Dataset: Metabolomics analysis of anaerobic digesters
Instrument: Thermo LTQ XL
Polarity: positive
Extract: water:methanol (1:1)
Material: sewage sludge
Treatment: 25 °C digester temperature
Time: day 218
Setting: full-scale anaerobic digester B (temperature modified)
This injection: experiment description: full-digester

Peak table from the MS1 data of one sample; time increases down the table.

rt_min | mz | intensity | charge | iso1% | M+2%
18.52 | 196.902 | 7.7e3 | - | - | -
18.53 | 98.975 | 1.4e4 | - | - | -
18.53 | 77.004 | 9.1e3 | - | - | -
18.53 | 168.122 | 8.8e3 | - | - | -
18.55 | 309.099 | 1.1e4 | - | - | -
18.55 | 609.176 | 7.8e3 | - | - | -
18.56 | 81.988 | 2.7e4 | - | - | -
18.56 | 101.071 | 2.6e4 | - | - | -
18.56 | 164.136 | 9.2e3 | - | - | -
18.56 | 237.978 | 8.0e3 | - | - | -
18.58 | 192.141 | 8.7e4 | - | - | -
18.58 | 288.116 | 2.3e4 | - | - | -
18.58 | 77.071 | 1.8e4 | - | - | -
18.59 | 64.015 | 2.9e5 | - | - | -
18.59 | 88.075 | 1.8e5 | - | - | -
18.59 | 325.073 | 3.3e4 | - | - | -
18.59 | 146.093 | 2.5e4 | - | - | -
18.59 | 398.002 | 9.7e3 | - | - | -
18.61 | 286.121 | 2.4e4 | - | - | -
18.62 | 144.982 | 5.5e4 | - | - | -
18.62 | 268.103 | 2.1e4 | - | - | -
18.62 | 200.027 | 1.1e4 | - | - | -
18.62 | 194.782 | 8.3e3 | - | - | -
18.64 | 370.295 | 1.0e4 | - | - | -
18.65 | 176.139 | 8.0e3 | - | - | -
18.67 | 164.079 | 2.4e4 | - | - | -
18.67 | 164.140 | 2.3e4 | - | - | -
18.67 | 114.091 | 1.8e4 | - | - | -
18.67 | 151.096 | 1.5e4 | - | - | -
18.67 | 256.973 | 1.3e4 | - | - | -
18.67 | 83.060 | 9.0e3 | - | - | -
18.67 | 267.171 | 7.9e3 | - | - | -
18.68 | 101.071 | 2.7e4 | - | - | -
18.68 | 289.113 | 1.4e4 | - | - | -
18.68 | 324.061 | 8.7e3 | - | - | -
18.70 | 64.015 | 2.8e5 | - | - | -
18.70 | 458.348 | 9.6e3 | - | - | -
18.70 | 100.112 | 8.3e3 | - | - | -
18.71 | 98.975 | 1.4e4 | - | - | -
18.73 | 609.175 | 1.3e4 | - | - | -
18.74 | 164.140 | 2.3e4 | - | - | -
18.74 | 243.287 | 1.2e4 | - | - | -
18.74 | 164.135 | 9.0e3 | - | - | -
18.76 | 150.094 | 1.9e4 | - | - | -
18.76 | 286.126 | 1.3e4 | - | - | -
18.76 | 59.061 | 1.1e4 | - | - | -
18.77 | 358.368 | 1.1e4 | - | - | -
18.79 | 60.045 | 9.8e3 | - | - | -
18.79 | 463.303 | 9.2e3 | - | - | -
18.79 | 104.107 | 8.0e3 | - | - | -
18.80 | 105.042 | 1.0e4 | - | - | -
18.80 | 324.061 | 1.0e4 | - | - | -
18.80 | 141.005 | 9.3e3 | - | - | -
18.82 | 270.094 | 8.6e3 | - | - | -
18.83 | 64.015 | 2.7e5 | - | - | -
18.83 | 146.094 | 2.5e4 | - | - | -
18.83 | 164.120 | 2.1e4 | - | - | -
18.83 | 118.086 | 1.9e4 | - | - | -
18.83 | 158.985 | 1.0e4 | - | - | -
18.83 | 306.264 | 9.3e3 | - | - | -
18.85 | 326.067 | 1.9e4 | - | - | -
18.85 | 180.104 | 9.0e3 | - | - | -
18.88 | 165.116 | 2.0e4 | - | - | -
18.88 | 255.939 | 1.0e4 | - | - | -
18.88 | 414.321 | 9.8e3 | - | - | -
18.89 | 164.171 | 2.1e4 | - | - | -
18.89 | 164.139 | 1.5e4 | - | - | -
18.89 | 200.019 | 9.2e3 | - | - | -
18.89 | 208.557 | 8.5e3 | - | - | -
18.91 | 74.096 | 2.5e5 | 1 | 2 | -
18.91 | 195.122 | 7.9e3 | - | - | -
18.92 | 64.015 | 2.9e5 | - | - | -
18.92 | 309.097 | 9.3e3 | - | - | -
18.94 | 268.103 | 2.3e4 | - | - | -
18.94 | 101.071 | 2.1e4 | - | - | -
18.94 | 164.124 | 1.5e4 | - | - | -
18.94 | 112.895 | 1.1e4 | - | - | -
18.94 | 435.251 | 9.1e3 | - | - | -
18.97 | 64.015 | 2.7e5 | - | - | -
18.97 | 288.117 | 2.0e4 | - | - | -
18.97 | 267.172 | 9.4e3 | - | - | -
18.98 | 166.106 | 2.8e5 | - | - | -
18.98 | 74.096 | 2.5e5 | - | - | -
18.98 | 164.107 | 1.0e5 | - | - | -
18.98 | 81.987 | 2.3e4 | - | - | -
18.98 | 114.091 | 2.0e4 | - | - | -
18.98 | 146.099 | 1.6e4 | - | - | -
18.98 | 286.098 | 1.1e4 | - | - | -
19.00 | 256.964 | 3.1e4 | - | - | -
19.00 | 164.079 | 1.5e4 | - | - | -
19.00 | 354.941 | 1.1e4 | - | - | -
19.00 | 302.305 | 1.0e4 | - | - | -
19.00 | 206.992 | 9.7e3 | - | - | -
19.01 | 164.121 | 2.3e4 | - | - | -
19.01 | 104.107 | 1.1e4 | - | - | -
19.01 | 192.052 | 1.0e4 | - | - | -
19.01 | 96.921 | 8.3e3 | - | - | -
19.03 | 200.026 | 1.8e4 | - | - | -
19.03 | 89.071 | 7.8e3 | - | - | -
19.04 | 59.061 | 1.6e4 | - | - | -
19.04 | 130.058 | 8.3e3 | - | - | -
19.06 | 65.019 | 9.2e3 | - | - | -
19.06 | 149.117 | 8.0e3 | - | - | -
19.09 | 164.106 | 1.0e5 | - | - | -
19.09 | 306.263 | 1.1e4 | - | - | -
19.09 | 75.099 | 8.1e3 | - | - | -
19.10 | 268.097 | 2.5e4 | - | - | -
19.10 | 59.061 | 1.4e4 | - | - | -
19.10 | 286.100 | 1.0e4 | - | - | -
19.10 | 255.939 | 7.8e3 | - | - | -
19.12 | 414.321 | 1.0e4 | - | - | -
19.13 | 140.001 | 2.4e5 | - | - | -
19.13 | 88.075 | 1.5e5 | - | - | -
19.15 | 338.967 | 1.1e4 | - | - | -
19.18 | 286.107 | 2.4e4 | - | - | -
19.18 | 105.042 | 8.2e3 | - | - | -
19.19 | 181.028 | 2.2e5 | - | - | -
19.19 | 61.047 | 1.1e4 | - | - | -
19.19 | 184.045 | 9.5e3 | - | - | -
19.21 | 140.001 | 2.3e5 | - | - | -
19.21 | 288.119 | 1.3e4 | - | - | -
19.21 | 98.975 | 8.9e3 | - | - | -
19.22 | 164.140 | 1.4e4 | - | - | -
19.22 | 155.154 | 1.1e4 | - | - | -
19.22 | 104.992 | 1.1e4 | - | - | -
19.22 | 164.128 | 9.9e3 | - | - | -
19.24 | 316.001 | 9.0e3 | - | - | -
19.24 | 240.999 | 8.1e3 | - | - | -
19.25 | 326.067 | 2.3e4 | - | - | -
19.25 | 66.150 | 1.2e4 | - | - | -
19.28 | 164.106 | 1.0e5 | - | - | -
19.28 | 164.140 | 1.8e4 | - | - | -
19.28 | 112.895 | 1.7e4 | - | - | -
19.28 | 104.107 | 1.1e4 | - | - | -
19.31 | 146.094 | 3.0e4 | - | - | -
19.31 | 370.295 | 1.1e4 | - | - | -
19.33 | 64.015 | 2.6e5 | - | - | -
19.34 | 286.107 | 2.4e4 | - | - | -
19.34 | 286.105 | 2.3e4 | - | - | -
19.34 | 200.019 | 1.0e4 | - | - | -
19.34 | 274.273 | 8.0e3 | - | - | -
19.36 | 181.028 | 2.2e5 | - | - | -
19.36 | 88.075 | 1.7e5 | - | - | -
19.36 | 81.988 | 2.3e4 | - | - | -
19.36 | 309.098 | 1.1e4 | - | - | -
19.37 | 166.106 | 2.7e5 | - | - | -
19.37 | 435.251 | 8.1e3 | - | - | -
19.39 | 124.086 | 1.6e4 | - | - | -
19.39 | 130.058 | 1.2e4 | - | - | -
19.39 | 196.918 | 9.5e3 | - | - | -
19.39 | 358.367 | 8.5e3 | - | - | -
19.40 | 289.113 | 1.3e4 | - | - | -
19.40 | 83.060 | 1.1e4 | - | - | -
19.40 | 99.091 | 8.2e3 | - | - | -
19.41 | 164.140 | 2.4e4 | - | - | -
19.41 | 241.049 | 1.3e4 | - | - | -
19.41 | 199.180 | 1.3e4 | - | - | -
19.43 | 167.110 | 1.8e4 | - | - | -
19.43 | 286.098 | 1.2e4 | - | - | -
19.44 | 118.086 | 2.4e4 | - | - | -
19.44 | 164.079 | 2.3e4 | - | - | -
19.44 | 288.117 | 1.8e4 | - | - | -
19.44 | 206.992 | 7.7e3 | - | - | -
19.46 | 118.086 | 2.1e4 | - | - | -
19.49 | 114.091 | 2.3e4 | - | - | -
19.49 | 406.203 | 9.2e3 | - | - | -
19.50 | 77.071 | 1.2e4 | - | - | -
19.52 | 166.115 | 2.3e4 | - | - | -
19.53 | 204.016 | 1.7e4 | - | - | -
19.53 | 77.004 | 9.8e3 | - | - | -
19.53 | 269.096 | 8.8e3 | - | - | -
19.53 | 105.042 | 8.6e3 | - | - | -
19.55 | 66.150 | 8.7e3 | - | - | -
19.58 | 164.140 | 2.6e4 | - | - | -
19.58 | 164.080 | 2.5e4 | - | - | -
19.58 | 77.004 | 9.2e3 | - | - | -
19.58 | 104.107 | 8.0e3 | - | - | -
19.58 | 354.942 | 7.9e3 | - | - | -
19.59 | 104.992 | 1.1e4 | - | - | -
19.59 | 164.131 | 9.6e3 | - | - | -
19.59 | 164.088 | 9.0e3 | - | - | -
19.61 | 325.073 | 2.8e4 | - | - | -
19.61 | 286.108 | 2.3e4 | - | - | -
19.61 | 164.098 | 2.1e4 | - | - | -
19.61 | 305.087 | 1.8e4 | - | - | -
19.61 | 414.321 | 1.2e4 | - | - | -
19.61 | 269.102 | 1.1e4 | - | - | -
19.61 | 267.171 | 1.0e4 | - | - | -
19.61 | 200.027 | 9.2e3 | - | - | -
19.61 | 217.049 | 8.1e3 | - | - | -
19.64 | 164.127 | 1.1e4 | - | - | -
19.65 | 370.295 | 1.0e4 | - | - | -
19.65 | 80.993 | 8.4e3 | - | - | -
19.67 | 164.106 | 1.3e5 | - | - | -
19.67 | 326.068 | 2.3e4 | - | - | -
19.67 | 288.117 | 2.2e4 | - | - | -
19.67 | 222.005 | 9.7e3 | - | - | -
19.67 | 147.097 | 8.1e3 | - | - | -
19.68 | 123.091 | 3.6e5 | - | - | -
19.68 | 286.120 | 3.9e4 | - | - | -
